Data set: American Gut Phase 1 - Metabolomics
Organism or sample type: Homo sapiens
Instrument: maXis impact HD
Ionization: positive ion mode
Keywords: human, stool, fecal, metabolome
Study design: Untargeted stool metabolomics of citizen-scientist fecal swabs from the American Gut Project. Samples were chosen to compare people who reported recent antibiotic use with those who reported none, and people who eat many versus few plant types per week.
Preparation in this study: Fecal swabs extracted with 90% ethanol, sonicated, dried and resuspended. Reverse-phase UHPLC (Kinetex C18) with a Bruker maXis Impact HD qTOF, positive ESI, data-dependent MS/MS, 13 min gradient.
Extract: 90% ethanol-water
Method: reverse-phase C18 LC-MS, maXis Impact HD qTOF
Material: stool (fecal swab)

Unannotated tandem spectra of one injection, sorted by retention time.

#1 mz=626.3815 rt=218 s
<productMz>89.058 102.066 133.084 155.098 177.110 199.125 221.136 265.164 323.160 324.165 325.169 341.172 342.173 541.009 622.033 623.031 623.333 624.034 624.340</productMz>
<rel>15 5 22 9 16 8 10 6 100 26 8 23 7 4 7 75 11 26 5</rel>

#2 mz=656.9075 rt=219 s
<productMz>89.059 117.090 124.078 133.085 144.074 166.088 177.111 188.101 199.128 210.112 221.139 230.150 232.125 239.153 254.139 283.178 397.251 613.335 648.389 653.890 655.359 656.905</productMz>
<rel>43 7 9 100 7 7 35 9 13 9 17 7 8 7 15 6 9 8 7 10 28 15</rel>

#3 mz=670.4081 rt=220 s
<productMz>87.042 89.057 90.062 102.067 103.038 124.079 131.069 133.084 134.087 146.091 177.112 199.121 219.121 221.136 222.135 243.150 265.162 309.187 397.237 667.900 668.391 668.901</productMz>
<rel>15 72 10 6 6 7 9 100 7 10 51 21 8 33 7 23 22 8 7 38 29 18</rel>

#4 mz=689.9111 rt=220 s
<productMz>87.043 89.058 133.084 175.094 177.110 178.110 221.137 254.136 265.163 276.154 291.113 298.140 483.289 670.686 678.920 679.427 679.923 681.400 681.898 687.438 687.942 689.913</productMz>
<rel>8 62 83 7 32 7 8 6 9 5 5 5 6 6 21 22 12 28 19 39 42 100</rel>

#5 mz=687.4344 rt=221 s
<productMz>89.059 102.067 103.036 133.084 144.075 166.087 175.095 177.112 178.115 210.120 221.134 298.172 435.778 605.243 678.918 679.419 679.923 681.397 681.916 683.397 685.383 687.437</productMz>
<rel>53 19 15 75 12 12 12 38 10 9 14 12 9 9 39 26 16 53 17 9 10 100</rel>

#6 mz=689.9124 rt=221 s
<productMz>87.043 89.058 102.067 103.036 124.080 133.085 144.076 155.100 175.091 177.112 199.120 221.138 232.131 243.153 265.161 397.238 678.898 681.397 681.900 687.441 687.936 689.915</productMz>
<rel>13 87 18 11 21 100 16 19 13 78 11 25 12 12 19 11 14 35 15 57 52 89</rel>

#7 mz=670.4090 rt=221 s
<productMz>80.053 87.042 89.058 102.064 117.092 133.084 155.099 177.112 178.115 199.123 207.125 221.138 243.149 265.167 286.160 287.175 309.189 397.240 457.713 523.282 667.896 668.903</productMz>
<rel>12 17 64 14 8 86 10 100 15 19 9 34 18 13 9 12 14 8 9 9 14 13</rel>

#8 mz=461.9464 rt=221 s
<productMz>80.053 87.042 89.058 102.066 124.079 131.066 133.084 142.090 144.077 146.092 155.098 166.085 168.106 177.111 188.104 190.125 199.125 208.122 221.137 232.131 459.246 459.291</productMz>
<rel>17 7 79 37 26 6 100 7 8 11 16 5 6 60 5 5 19 4 19 10 4 8</rel>

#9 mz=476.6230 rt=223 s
<productMz>80.054 87.042 89.058 90.060 102.066 111.072 124.080 133.084 134.085 146.093 155.099 177.112 188.101 199.128 210.115 221.138 265.160 285.850 474.252</productMz>
<rel>17 9 91 7 13 8 19 100 6 10 25 46 6 8 7 19 9 4 5</rel>

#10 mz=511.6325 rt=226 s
<productMz>80.054 87.042 89.058 102.066 124.078 133.085 144.076 146.092 155.097 166.090 177.110 188.102 199.125 210.114 215.128 221.134 232.128 243.151 254.141 265.161 309.189 505.957</productMz>
<rel>12 12 100 17 16 77 22 9 11 30 61 27 13 24 20 31 14 10 12 11 11 10</rel>

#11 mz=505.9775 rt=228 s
<productMz>80.054 87.042 89.058 102.066 103.042 107.066 124.080 131.067 133.085 134.086 144.077 146.094 155.096 164.103 168.104 173.078 175.094 177.111 221.138 243.147 309.189 503.292</productMz>
<rel>28 9 62 38 5 5 17 5 100 5 10 20 19 6 6 9 6 53 22 10 5 5</rel>

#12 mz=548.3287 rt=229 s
<productMz>80.054 87.042 89.058 102.068 124.080 133.084 144.076 146.094 155.098 166.088 175.096 177.111 178.116 188.104 199.126 210.116 221.136 243.155 254.143 265.163 276.160 287.173</productMz>
<rel>10 13 100 18 13 69 12 24 18 25 11 64 11 20 28 25 21 9 10 10 11 7</rel>

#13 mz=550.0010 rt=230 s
<productMz>80.053 87.042 89.059 90.063 102.066 124.079 133.084 134.088 144.076 146.093 147.096 155.099 166.089 168.106 177.111 188.104 199.124 210.115 221.136 243.151 265.165 397.242</productMz>
<rel>11 18 84 5 23 22 100 7 9 15 6 35 15 7 57 7 23 7 26 16 8 4</rel>

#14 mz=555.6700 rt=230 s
<productMz>80.054 87.042 89.058 102.067 111.072 124.079 131.071 133.084 134.087 144.076 146.094 155.097 166.089 177.110 188.105 199.128 210.116 221.137 232.126 265.163 548.334 549.980</productMz>
<rel>15 9 100 16 8 33 8 90 12 26 16 23 23 80 17 16 12 28 13 22 9 9</rel>

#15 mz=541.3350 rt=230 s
<productMz>80.055 87.042 89.058 102.067 124.078 131.072 133.084 144.077 146.092 155.098 166.089 168.106 177.111 188.102 199.122 208.143 210.119 221.133 256.166 265.167 276.150 539.295</productMz>
<rel>23 21 90 27 24 9 100 13 21 22 26 12 69 17 15 10 26 9 11 10 9 9</rel>

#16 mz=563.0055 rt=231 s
<productMz>80.054 89.058 102.066 124.080 131.068 133.084 144.075 146.091 155.097 166.089 168.104 177.112 178.113 188.103 190.121 199.125 210.114 221.113 221.137 232.127 243.150 283.179</productMz>
<rel>14 93 7 28 6 100 9 6 20 12 9 73 6 18 6 22 8 8 24 9 14 7</rel>

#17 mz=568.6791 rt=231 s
<productMz>89.058 102.065 124.080 133.084 134.088 144.077 146.092 155.098 166.088 175.095 177.111 188.100 199.126 210.117 221.137 232.129 243.147 254.145 265.163 287.172 563.004 564.661</productMz>
<rel>93 13 32 100 9 22 8 19 20 10 59 8 15 22 20 19 8 18 15 10 9 13</rel>

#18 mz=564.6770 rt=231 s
<productMz>80.054 87.042 89.058 102.067 124.080 131.069 133.084 144.079 146.093 155.098 164.101 166.086 168.107 175.094 177.111 178.117 188.099 199.124 210.115 221.136 243.151 265.165</productMz>
<rel>9 12 75 20 22 5 100 8 15 36 6 7 7 6 58 6 6 26 10 35 7 6</rel>

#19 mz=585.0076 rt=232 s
<productMz>89.059 131.067 133.085 144.077 146.094 166.088 175.095 177.112 178.115 188.103 199.123 210.118 215.126 221.137 232.129 254.142 265.164 287.170 309.174 577.687 579.342 580.340</productMz>
<rel>44 7 100 25 7 19 7 40 8 23 10 20 18 36 17 8 11 8 10 14 7 7</rel>

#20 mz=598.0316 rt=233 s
<productMz>80.053 89.058 102.065 117.087 133.084 153.080 166.090 177.111 188.103 199.127 221.138 232.132 254.141 265.163 309.190 567.306 585.703 592.360 592.701 594.006 594.682 598.034</productMz>
<rel>12 100 10 10 80 10 38 66 12 12 15 20 24 17 15 9 10 16 17 12 11 15</rel>

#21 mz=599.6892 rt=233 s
<productMz>89.058 90.062 102.067 124.083 133.085 144.075 146.090 155.095 166.088 168.108 175.094 177.111 188.103 199.121 210.115 221.138 232.134 243.151 254.141 265.161 287.170 598.032</productMz>
<rel>82 11 16 22 100 18 14 17 13 13 9 66 35 15 14 46 9 18 16 23 9 9</rel>

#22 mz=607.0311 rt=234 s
<productMz>80.052 88.967 89.058 90.062 102.067 103.036 111.071 124.079 133.086 155.097 168.105 175.092 177.111 180.101 188.099 199.124 210.115 221.136 232.128 243.152 265.167 295.687</productMz>
<rel>12 7 100 9 26 8 7 12 78 34 17 11 84 8 19 10 9 41 21 20 11 11</rel>

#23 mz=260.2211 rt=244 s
<productMz>88.075 107.048 111.044 120.062 149.057 150.012 154.055 159.119 165.074 174.064 198.848 204.092 207.083 208.088 214.212 215.086 216.091 225.095 230.863 233.047 257.114 260.223</productMz>
<rel>8 42 4 4 7 5 5 6 6 4 6 5 6 6 33 7 11 5 5 5 4 100</rel>

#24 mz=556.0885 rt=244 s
<productMz>89.059 102.066 124.082 133.084 143.081 146.094 155.099 166.085 177.115 178.116 188.095 199.124 210.124 228.153 234.147 243.150 265.151 273.984 311.210 322.165 379.186 413.162</productMz>
<rel>71 30 15 100 12 13 15 10 35 8 9 10 16 9 12 18 13 9 13 9 19 11</rel>

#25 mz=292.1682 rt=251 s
<productMz>115.056 153.068 154.071 178.077 202.077 204.092 215.044 215.086 216.095 217.092 219.114 224.128 225.988 228.229 229.101 230.105 231.117 232.117 264.172 280.148 290.269 292.170</productMz>
<rel>11 14 8 8 8 7 10 81 85 9 11 7 7 19 26 8 100 17 12 10 48 65</rel>

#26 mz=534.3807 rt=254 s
<productMz>120.085 121.072 133.083 181.143 187.149 299.237 317.249 387.205 424.159 424.274 429.270 434.972 456.327 474.353 475.355 491.353 501.277 510.221 516.374 519.261 529.763 534.380</productMz>
<rel>5 5 6 5 6 8 8 4 5 4 4 5 7 19 9 5 5 5 13 5 5 100</rel>

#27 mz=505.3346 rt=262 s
<productMz>109.848 120.079 121.065 133.084 143.016 155.110 161.095 177.161 221.872 224.162 251.060 273.214 307.168 371.222 393.252 442.294 485.275 487.349 495.401 503.215 503.320 505.334</productMz>
<rel>3 3 3 3 2 2 3 2 3 11 2 3 3 2 3 3 3 3 4 3 5 100</rel>

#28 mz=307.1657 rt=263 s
<productMz>84.081 95.949 121.068 123.115 124.120 149.100 155.079 188.039 190.124 191.175 193.036 214.214 249.107 256.035 259.237 269.202 296.116 307.168</productMz>
<rel>7 5 9 6 4 7 4 8 6 8 5 13 4 6 7 6 11 100</rel>

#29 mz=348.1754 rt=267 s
<productMz>97.062 109.101 115.057 133.102 162.138 187.120 233.161 244.088 277.133 278.149 289.178 314.126 314.150 332.193 348.174</productMz>
<rel>8 9 9 6 8 6 12 8 11 9 5 5 9 5 100</rel>

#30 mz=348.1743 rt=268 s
<productMz>97.099 135.083 151.024 162.992 165.091 189.113 199.169 201.080 215.123 223.071 226.848 254.200 257.078 263.121 270.195 277.118 283.169 326.918 331.230 346.177 348.177</productMz>
<rel>6 8 9 6 7 9 8 6 6 9 9 7 12 9 6 9 6 6 6 8 100</rel>
